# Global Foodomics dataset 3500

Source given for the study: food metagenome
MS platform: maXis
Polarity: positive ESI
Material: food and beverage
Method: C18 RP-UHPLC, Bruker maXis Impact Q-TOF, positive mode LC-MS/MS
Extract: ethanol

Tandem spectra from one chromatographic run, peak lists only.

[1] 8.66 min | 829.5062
184.073:14 239.236:4 313.274:6 335.259:4 519.292:6 551.280:4 573.488:100 574.491:27 827.495:8 829.507:95

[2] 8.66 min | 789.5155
184.073:100 185.077:5 229.142:11 261.221:5 275.200:5 335.258:30 336.260:8 349.234:5 489.355:6 609.452:7

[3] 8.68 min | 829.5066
184.073:10 239.236:4 313.272:4 335.258:3 519.294:8 551.279:4 573.488:74 574.490:20 827.491:11 829.508:100

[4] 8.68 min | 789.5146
184.073:100 229.142:11 261.220:7 275.201:8 335.257:55 336.261:14 349.238:8 529.387:13 569.421:8 609.451:10

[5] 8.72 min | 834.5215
184.073:7 239.237:6 313.272:6 573.488:100 574.491:37 575.497:8 830.511:18 831.514:25 832.519:8

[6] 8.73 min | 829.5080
184.072:6 313.274:2 333.203:2 519.294:7 520.298:2 551.282:5 573.488:34 574.491:9 827.489:3 829.508:100

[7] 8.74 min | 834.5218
184.072:7 239.237:6 261.220:4 313.274:5 573.488:100 574.491:33 575.496:8 830.511:15 831.516:19 832.521:6

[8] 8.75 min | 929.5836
229.143:28 269.175:40 313.273:100 314.278:21 413.218:12 467.374:16 507.405:79 508.409:30 547.438:15 587.465:10

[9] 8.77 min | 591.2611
460.221:2 461.234:2 487.246:4 505.226:2 531.238:6 532.247:7 533.253:14 534.258:4 589.244:10 591.260:100

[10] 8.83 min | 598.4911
535.261:16 594.278:4 595.282:100 596.284:26 598.492:5

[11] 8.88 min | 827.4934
184.073:42 335.253:4 519.291:5 549.270:4 573.489:46 778.541:3 824.525:4 825.471:5 825.535:4 827.491:100

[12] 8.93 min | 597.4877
81.071:4 95.085:5 121.100:5 133.103:4 135.115:5 534.259:39 535.260:12 594.279:100 595.281:33 597.487:26

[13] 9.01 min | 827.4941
184.072:38 313.273:6 331.185:4 335.255:4 519.294:7 520.299:3 549.268:5 573.490:36 824.533:3 827.491:100

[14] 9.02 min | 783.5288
183.041:5 184.073:51 185.076:4 263.235:6 313.275:7 335.257:5 595.474:6 597.488:100 598.492:39 599.498:17

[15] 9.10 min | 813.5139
184.073:15 185.077:1 335.259:1 519.292:9 520.296:3 521.304:1 535.288:5 536.296:1 753.470:1 813.513:100

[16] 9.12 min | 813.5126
184.073:28 185.077:2 519.294:6 520.296:2 535.288:6 536.293:2 624.506:1 629.471:1 753.470:1 813.513:100

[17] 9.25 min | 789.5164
184.073:100 219.174:57 220.178:10 275.200:29 335.258:53 336.261:12 349.237:17 609.452:42 610.456:20 611.459:6

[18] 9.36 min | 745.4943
148.997:25 239.236:6 261.221:6 313.274:10 335.257:7 573.489:100 574.491:50 575.495:9 619.470:15 620.477:6

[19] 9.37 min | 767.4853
148.997:4 184.073:100 195.002:41 313.272:10 507.403:5 573.489:7 595.473:6 645.507:4 754.540:15 767.489:13

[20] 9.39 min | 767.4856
184.073:100 195.002:40 313.274:5 333.242:4 507.402:4 573.490:5 595.472:5 645.496:4 754.539:9 767.484:12

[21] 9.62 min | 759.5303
183.042:5 184.073:46 239.236:4 261.221:4 313.275:4 335.257:4 573.488:100 574.491:36 575.495:9 756.557:4

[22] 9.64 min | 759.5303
183.041:5 184.073:25 239.237:4 261.221:3 313.274:5 335.258:4 573.488:100 574.492:39 575.498:9

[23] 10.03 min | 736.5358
184.073:26 275.200:10 308.294:9 335.257:7 597.491:17 598.504:7 599.500:12 609.428:9 611.497:11 736.532:100

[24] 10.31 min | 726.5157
95.085:5 148.996:4 183.041:10 263.236:11 337.274:13 597.486:16 598.491:8 599.503:100 600.507:39 601.511:9

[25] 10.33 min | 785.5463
183.042:7 263.237:8 337.271:5 573.487:18 574.491:8 597.487:14 598.492:8 599.503:100 600.507:38 601.511:11

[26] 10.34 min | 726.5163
148.997:4 183.041:8 263.236:9 337.273:12 597.485:17 598.492:7 599.504:100 600.507:38 601.510:9 723.484:4

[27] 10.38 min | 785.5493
183.041:7 263.235:6 337.273:5 573.487:18 574.492:9 597.487:16 598.491:7 599.503:100 600.507:39 601.511:10

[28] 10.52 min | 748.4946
148.997:100 167.008:10 573.487:10 574.490:18 599.504:35 619.469:10 621.485:87 622.489:26 745.476:12 748.498:41

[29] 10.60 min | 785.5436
183.041:4 263.236:5 335.257:3 573.488:15 574.492:6 597.488:12 598.491:7 599.504:100 600.508:41 601.510:8

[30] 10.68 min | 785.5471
183.040:6 263.237:4 337.273:4 573.488:15 574.491:6 597.485:10 598.495:4 599.503:100 600.507:42 601.510:11

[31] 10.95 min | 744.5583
148.996:100 167.008:12 465.240:11 573.488:49 574.490:22 599.504:72 600.509:41 601.513:10 621.487:89 622.488:25

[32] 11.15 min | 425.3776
137.096:6 149.095:9 163.111:13 164.083:6 165.090:100 177.091:18 191.106:17 205.122:15 219.138:9 233.153:6

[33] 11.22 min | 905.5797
567.260:21 568.262:10 626.276:19 627.282:40 628.284:17 901.596:16 902.099:26 902.600:21 903.112:15 905.578:100

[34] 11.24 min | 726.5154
121.101:6 183.041:8 261.220:7 335.257:5 339.290:7 597.486:10 599.504:100 600.508:40 601.511:11 723.484:5

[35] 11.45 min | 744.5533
148.997:100 167.008:8 465.239:11 573.488:52 574.491:23 599.503:47 600.506:17 619.469:14 621.486:80 622.489:20

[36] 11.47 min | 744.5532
148.997:100 167.008:10 465.237:11 573.487:50 574.492:19 599.504:47 600.506:17 619.467:13 621.487:69 622.487:21

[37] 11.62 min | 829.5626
101.072:3 533.256:16 534.260:8 535.271:2 550.258:23 551.263:38 552.268:11 553.282:2 573.495:5 829.564:100

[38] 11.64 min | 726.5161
148.996:16 183.040:7 261.222:9 597.483:22 598.490:8 599.503:100 600.505:35 601.510:11 723.484:18 724.484:6

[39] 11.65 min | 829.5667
101.071:2 533.255:19 534.253:4 549.258:2 550.257:21 551.265:42 552.267:13 553.269:3 573.487:3 829.564:100

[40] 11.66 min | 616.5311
245.151:79 475.994:48 477.984:65 511.447:39 512.456:29 540.014:100 558.013:39 616.528:45

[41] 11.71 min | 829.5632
533.255:23 534.259:8 549.250:6 550.257:23 551.266:50 552.269:17 553.269:4 573.488:2 827.547:3 829.563:100

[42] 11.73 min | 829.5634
533.254:20 534.260:6 549.249:10 550.258:24 551.265:50 552.268:18 553.276:3 827.545:4 829.563:100

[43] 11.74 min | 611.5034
163.114:5 165.090:100 166.092:5 181.121:26 182.123:5 184.130:7 203.106:13 217.124:29 429.369:5 609.372:14

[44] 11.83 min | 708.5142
439.205:9 495.266:65 496.270:22 551.328:97 552.334:36 607.391:100 608.397:46 663.454:89 664.457:44 665.459:9

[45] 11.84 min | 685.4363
685.436:100

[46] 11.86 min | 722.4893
148.997:82 495.267:64 551.329:75 552.331:33 595.470:70 607.392:84 608.395:41 663.454:60 685.435:100 722.485:29

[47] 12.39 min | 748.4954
148.997:100 167.009:12 599.503:30 600.508:15 619.462:21 621.487:73 622.490:41 623.489:11 745.474:29 748.498:35

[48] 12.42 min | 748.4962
148.997:100 465.236:9 467.247:10 599.501:21 600.508:8 619.470:15 621.485:61 622.489:29 745.475:23 748.495:30

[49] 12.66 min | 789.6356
559.412:4 561.427:69 562.430:32 563.435:10 573.464:4 786.006:7 786.502:4 786.544:5 787.629:4 789.634:100

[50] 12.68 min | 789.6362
561.426:56 562.432:23 786.008:8 789.637:100

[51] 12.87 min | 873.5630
535.229:28 565.282:37 566.286:21 567.294:19 593.277:28 594.271:13 595.256:69 596.262:28 871.573:23 873.564:100

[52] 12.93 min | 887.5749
533.258:22 547.238:44 591.265:39 606.270:21 607.256:66 608.261:34 609.268:55 610.275:28 885.586:89 887.572:100

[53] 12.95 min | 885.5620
547.234:53 548.237:21 549.241:8 579.263:8 591.261:9 606.248:24 607.254:100 608.257:45 609.266:21 885.552:76
